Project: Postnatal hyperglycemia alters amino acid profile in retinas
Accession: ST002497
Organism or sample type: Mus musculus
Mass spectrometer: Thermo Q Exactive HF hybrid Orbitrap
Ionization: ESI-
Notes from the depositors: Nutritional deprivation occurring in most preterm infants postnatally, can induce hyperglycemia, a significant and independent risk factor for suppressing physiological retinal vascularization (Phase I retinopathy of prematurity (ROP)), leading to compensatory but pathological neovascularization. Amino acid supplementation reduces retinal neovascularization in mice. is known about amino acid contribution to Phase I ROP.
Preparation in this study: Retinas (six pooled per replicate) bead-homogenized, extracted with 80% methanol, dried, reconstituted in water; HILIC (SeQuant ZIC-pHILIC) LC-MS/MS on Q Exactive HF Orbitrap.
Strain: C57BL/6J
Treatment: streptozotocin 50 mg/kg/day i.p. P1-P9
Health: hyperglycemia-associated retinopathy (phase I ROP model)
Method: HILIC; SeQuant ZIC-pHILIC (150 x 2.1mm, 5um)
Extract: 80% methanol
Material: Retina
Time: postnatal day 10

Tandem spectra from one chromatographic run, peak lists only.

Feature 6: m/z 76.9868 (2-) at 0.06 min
strong (>30%): 59.984
medium (5-30%): 76.987

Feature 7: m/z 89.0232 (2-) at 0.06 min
strong (>30%): 89.023
medium (5-30%): 59.013
weak (<5%): 109.925 106.468 100.565 90.709 74.449 60.225

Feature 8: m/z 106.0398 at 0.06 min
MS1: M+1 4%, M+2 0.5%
strong (>30%): 106.040
medium (5-30%): 65.013 64.018
weak (<5%): 53.245 51.235

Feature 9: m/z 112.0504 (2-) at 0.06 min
strong (>30%): 112.050
weak (<5%): 110.035 103.462 100.564 99.846 68.608

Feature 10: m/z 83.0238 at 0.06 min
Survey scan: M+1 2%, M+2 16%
strong (>30%): 83.024
weak (<5%): 74.339 74.286 59.255 56.566 51.729 51.236

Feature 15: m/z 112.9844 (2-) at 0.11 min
strong (>30%): 68.995
weak (<5%): 112.985 51.977

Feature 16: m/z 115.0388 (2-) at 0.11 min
strong (>30%): 115.039 71.049
medium (5-30%): 104.217 97.028 93.241 88.349 67.314 59.013 51.307

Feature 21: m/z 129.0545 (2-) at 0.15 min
strong (>30%): 129.054 59.013 57.033
medium (5-30%): 126.590 125.990 120.314 115.443 108.708 100.213 85.065 62.679 61.734 56.093

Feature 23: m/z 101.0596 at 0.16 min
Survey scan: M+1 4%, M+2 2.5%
strong (>30%): 101.060
weak (<5%): 82.233 78.649

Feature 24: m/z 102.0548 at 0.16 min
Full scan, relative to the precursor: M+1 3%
strong (>30%): 102.055
medium (5-30%): 84.044 73.028 68.871 66.772

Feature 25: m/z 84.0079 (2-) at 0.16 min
strong (>30%): 57.503 56.565

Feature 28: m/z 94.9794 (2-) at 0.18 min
strong (>30%): 76.969
medium (5-30%): 94.979

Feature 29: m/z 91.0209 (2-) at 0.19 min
strong (>30%): 93.000 74.990
medium (5-30%): 91.021 59.966 59.013
weak (<5%): 100.899 89.386 78.297 75.961

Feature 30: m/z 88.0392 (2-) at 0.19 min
strong (>30%): 88.039
medium (5-30%): 78.294 72.708 56.627

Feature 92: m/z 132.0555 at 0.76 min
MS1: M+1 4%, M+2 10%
strong (>30%): 132.056 91.029 67.029
medium (5-30%): 105.045 81.045 65.013

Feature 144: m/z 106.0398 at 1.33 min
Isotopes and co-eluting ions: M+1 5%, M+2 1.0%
strong (>30%): 106.040
medium (5-30%): 65.013 64.018
weak (<5%): 52.992

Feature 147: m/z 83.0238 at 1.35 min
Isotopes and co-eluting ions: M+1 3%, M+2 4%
strong (>30%): 83.024
medium (5-30%): 52.474

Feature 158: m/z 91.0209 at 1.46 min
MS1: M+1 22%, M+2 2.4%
strong (>30%): 74.990
medium (5-30%): 91.021 59.966
weak (<5%): 75.961 50.002

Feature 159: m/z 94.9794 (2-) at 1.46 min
strong (>30%): 76.969
medium (5-30%): 94.979

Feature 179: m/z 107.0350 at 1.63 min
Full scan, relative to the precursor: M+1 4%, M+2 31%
strong (>30%): 107.035 65.013
medium (5-30%): 66.008

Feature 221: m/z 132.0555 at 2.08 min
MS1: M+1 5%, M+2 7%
strong (>30%): 132.056 105.045 91.029 67.029 65.013

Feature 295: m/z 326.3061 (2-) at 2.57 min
strong (>30%): 326.307 324.291
medium (5-30%): 213.075
weak (<5%): 331.597 296.296 282.279 268.046 267.271 213.101 183.010 116.321 105.501 103.739 88.454 73.933 59.761 57.177 55.590

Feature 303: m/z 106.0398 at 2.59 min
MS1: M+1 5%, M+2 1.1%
strong (>30%): 106.040
medium (5-30%): 65.013 64.018

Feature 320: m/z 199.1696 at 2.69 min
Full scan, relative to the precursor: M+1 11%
strong (>30%): 199.170
weak (<5%): 170.801 157.131 52.041

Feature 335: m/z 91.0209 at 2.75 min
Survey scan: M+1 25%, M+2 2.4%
strong (>30%): 74.990
medium (5-30%): 91.021 75.961 59.966 50.003

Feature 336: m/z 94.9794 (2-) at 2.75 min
strong (>30%): 76.969
medium (5-30%): 94.979

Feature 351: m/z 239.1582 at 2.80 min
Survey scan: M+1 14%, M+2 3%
strong (>30%): 239.159
medium (5-30%): 214.786 214.761
weak (<5%): 223.029 109.074

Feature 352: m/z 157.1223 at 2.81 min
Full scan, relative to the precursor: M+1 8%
strong (>30%): 157.123
weak (<5%): 152.410 130.040 115.442 100.564 88.387 84.345 76.661 65.280 65.013 51.284

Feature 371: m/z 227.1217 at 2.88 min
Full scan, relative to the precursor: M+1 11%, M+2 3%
strong (>30%): 227.122 86.060
weak (<5%): 217.833 130.050 121.029 93.033 68.049 57.974

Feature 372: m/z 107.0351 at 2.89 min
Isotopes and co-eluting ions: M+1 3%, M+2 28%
strong (>30%): 107.035 65.013
medium (5-30%): 66.009

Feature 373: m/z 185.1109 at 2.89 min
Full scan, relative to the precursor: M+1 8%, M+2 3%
strong (>30%): 185.111
medium (5-30%): 140.053 57.974
weak (<5%): 157.129 71.905 65.933 65.086

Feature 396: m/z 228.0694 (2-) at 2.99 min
strong (>30%): 228.070 79.956
medium (5-30%): 215.067 86.060
weak (<5%): 199.130 157.080 120.081 106.980 94.980 87.063 80.964

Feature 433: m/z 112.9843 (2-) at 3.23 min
strong (>30%): 68.994
weak (<5%): 112.984

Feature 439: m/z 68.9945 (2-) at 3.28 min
strong (>30%): 68.994

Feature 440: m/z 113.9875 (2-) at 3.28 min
strong (>30%): 69.998 68.995
medium (5-30%): 113.988

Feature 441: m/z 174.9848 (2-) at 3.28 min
strong (>30%): 112.984 68.995
medium (5-30%): 78.294 74.671 62.682 56.133

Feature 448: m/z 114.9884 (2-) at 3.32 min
strong (>30%): 68.995
weak (<5%): 114.989 69.998

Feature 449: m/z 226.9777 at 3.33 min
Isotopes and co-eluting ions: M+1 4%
strong (>30%): 112.984 68.995
weak (<5%): 86.060

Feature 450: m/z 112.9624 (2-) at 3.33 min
strong (>30%): 68.994

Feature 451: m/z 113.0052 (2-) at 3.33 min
strong (>30%): 68.995

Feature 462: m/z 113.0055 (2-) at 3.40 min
strong (>30%): 68.995

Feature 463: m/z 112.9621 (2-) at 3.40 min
strong (>30%): 68.995

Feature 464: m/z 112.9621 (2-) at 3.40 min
strong (>30%): 68.995

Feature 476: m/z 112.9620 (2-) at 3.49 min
strong (>30%): 68.995

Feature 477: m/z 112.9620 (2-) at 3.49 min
strong (>30%): 68.995

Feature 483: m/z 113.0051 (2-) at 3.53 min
strong (>30%): 68.995

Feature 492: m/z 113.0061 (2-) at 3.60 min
strong (>30%): 68.994

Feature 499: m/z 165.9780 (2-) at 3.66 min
strong (>30%): 165.978
medium (5-30%): 134.006 79.956 57.974
weak (<5%): 184.649 102.034 66.771 66.157

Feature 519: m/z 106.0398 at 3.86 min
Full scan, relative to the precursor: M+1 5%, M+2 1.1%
strong (>30%): 106.040
medium (5-30%): 65.013 64.018
weak (<5%): 54.564 53.575

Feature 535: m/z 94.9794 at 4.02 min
strong (>30%): 76.969
medium (5-30%): 94.979

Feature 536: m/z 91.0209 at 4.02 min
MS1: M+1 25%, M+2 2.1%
strong (>30%): 74.990
medium (5-30%): 91.021 75.961 59.966 50.002
weak (<5%): 72.077

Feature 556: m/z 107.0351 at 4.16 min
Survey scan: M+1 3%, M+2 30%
strong (>30%): 107.035 65.013
medium (5-30%): 66.009
weak (<5%): 64.006

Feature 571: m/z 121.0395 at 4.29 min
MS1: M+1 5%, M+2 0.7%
strong (>30%): 75.632 67.846 62.817 54.197

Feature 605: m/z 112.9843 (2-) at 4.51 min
strong (>30%): 68.995
weak (<5%): 112.984

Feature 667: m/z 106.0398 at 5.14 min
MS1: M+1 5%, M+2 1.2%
strong (>30%): 106.040
medium (5-30%): 65.013 64.018
weak (<5%): 56.252

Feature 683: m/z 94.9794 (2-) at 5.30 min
strong (>30%): 76.969
medium (5-30%): 94.979

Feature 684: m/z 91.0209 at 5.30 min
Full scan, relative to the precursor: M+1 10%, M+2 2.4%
strong (>30%): 74.990
medium (5-30%): 91.021 75.961 59.966
weak (<5%): 50.002

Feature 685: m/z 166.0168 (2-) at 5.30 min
strong (>30%): 166.017 79.956
weak (<5%): 80.964

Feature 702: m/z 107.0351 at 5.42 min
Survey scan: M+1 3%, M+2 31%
strong (>30%): 107.035 65.013
medium (5-30%): 66.008

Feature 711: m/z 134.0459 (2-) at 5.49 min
strong (>30%): 134.046
medium (5-30%): 107.035 92.024
weak (<5%): 154.846 93.321 80.715 76.526 68.024 65.013 58.895 53.620

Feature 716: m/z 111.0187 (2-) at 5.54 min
strong (>30%): 111.019
medium (5-30%): 128.836 118.710 115.444 100.562 84.183 61.262

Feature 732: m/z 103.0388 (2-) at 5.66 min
strong (>30%): 103.039 57.033
medium (5-30%): 101.009 83.274 56.567 51.329 50.961

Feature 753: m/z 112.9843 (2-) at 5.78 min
strong (>30%): 68.995
weak (<5%): 115.465 112.984 103.545 62.656
